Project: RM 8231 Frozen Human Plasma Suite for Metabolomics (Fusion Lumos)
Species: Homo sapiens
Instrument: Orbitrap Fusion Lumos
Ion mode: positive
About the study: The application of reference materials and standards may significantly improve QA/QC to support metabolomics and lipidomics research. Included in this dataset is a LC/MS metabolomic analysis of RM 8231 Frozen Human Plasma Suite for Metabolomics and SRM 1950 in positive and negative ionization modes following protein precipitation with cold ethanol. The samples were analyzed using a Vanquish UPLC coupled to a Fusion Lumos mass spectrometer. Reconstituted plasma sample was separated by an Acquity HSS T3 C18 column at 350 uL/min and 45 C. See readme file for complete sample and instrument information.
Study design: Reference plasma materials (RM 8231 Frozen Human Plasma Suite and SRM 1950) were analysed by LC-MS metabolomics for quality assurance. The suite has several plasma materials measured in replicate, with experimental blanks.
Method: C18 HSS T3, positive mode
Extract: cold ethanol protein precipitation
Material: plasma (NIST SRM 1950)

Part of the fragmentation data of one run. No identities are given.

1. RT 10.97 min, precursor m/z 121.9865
(56.964;111)
(57.934;1000)
(58.932;24)
(59.940;89)
(60.957;21)
(67.054;28)
(71.951;40)
(71.983;22)
(79.053;36)
(94.064;43)
(95.048;42)
(107.072;22)
(107.971;170)

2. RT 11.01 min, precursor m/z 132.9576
(56.942;67)
(58.997;27)
(59.930;22)
(68.981;496)
(72.936;42)
(86.992;780)
(90.947;24)
(91.023;52)
(101.007;41)
(104.907;76)
(105.002;1000)
(105.069;42)
(119.018;192)
(123.013;150)

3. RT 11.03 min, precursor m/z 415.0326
(73.046;722)
(75.025;21)
(79.020;23)
(80.947;34)
(91.056;921)
(105.071;22)
(107.966;75)
(222.109;29)
(313.201;54)
(326.965;88)
(331.213;22)
(344.974;1000)
(399.003;26)
(415.034;251)

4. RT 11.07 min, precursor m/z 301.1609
(60.074;13)
(73.089;15)
(84.959;27)
(232.967;15)
(259.114;115)
(268.975;29)
(285.026;44)
(301.161;1000)

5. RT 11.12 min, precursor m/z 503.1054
(73.046;279)
(91.057;322)
(107.966;71)
(149.044;291)
(167.055;706)
(221.083;38)
(239.094;154)
(281.050;107)
(283.029;71)
(299.060;1000)
(326.964;26)
(344.974;305)
(359.027;128)
(415.034;149)

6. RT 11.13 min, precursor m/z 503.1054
(73.046;479)
(91.056;504)
(107.966;426)
(149.044;404)
(167.054;875)
(168.055;318)
(239.093;166)
(299.060;826)
(300.061;1000)
(344.974;221)
(345.975;403)
(359.028;128)
(360.026;197)
(416.035;244)

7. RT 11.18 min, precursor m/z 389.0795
(56.965;260)
(73.046;26)
(188.037;648)
(206.048;809)
(214.018;36)
(220.064;26)
(224.058;100)
(232.027;190)
(250.037;1000)
(264.053;31)
(268.048;692)
(282.062;29)
(357.066;28)
(389.078;113)

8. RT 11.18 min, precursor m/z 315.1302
(51.004;48)
(84.959;69)
(101.002;44)
(109.965;42)
(187.110;83)
(253.001;45)
(285.029;145)
(287.099;58)
(301.059;359)
(315.130;1000)

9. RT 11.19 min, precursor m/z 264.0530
(56.964;258)
(60.957;106)
(84.959;1000)
(88.952;285)
(102.969;118)
(130.064;233)
(158.927;84)
(188.037;364)
(192.030;219)
(206.048;604)
(210.040;248)
(224.058;84)
(250.037;237)
(254.030;157)

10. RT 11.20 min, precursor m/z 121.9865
(56.964;110)
(57.934;1000)
(59.940;97)
(65.038;28)
(66.041;21)
(71.951;40)
(71.983;20)
(79.054;43)
(80.049;21)
(94.064;49)
(95.048;35)
(107.072;33)
(107.971;180)

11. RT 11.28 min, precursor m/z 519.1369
(73.046;173)
(91.057;218)
(107.966;49)
(149.044;183)
(167.055;471)
(223.063;46)
(225.042;71)
(239.094;101)
(281.050;116)
(283.029;79)
(299.060;1000)
(344.974;261)
(359.026;93)
(415.034;105)

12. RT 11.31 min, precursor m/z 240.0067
(55.934;109)
(57.069;30)
(72.061;34)
(84.959;80)
(95.048;46)
(105.033;1000)
(149.975;42)
(167.986;500)
(195.980;108)
(198.014;49)
(211.987;34)
(226.042;120)
(228.021;40)
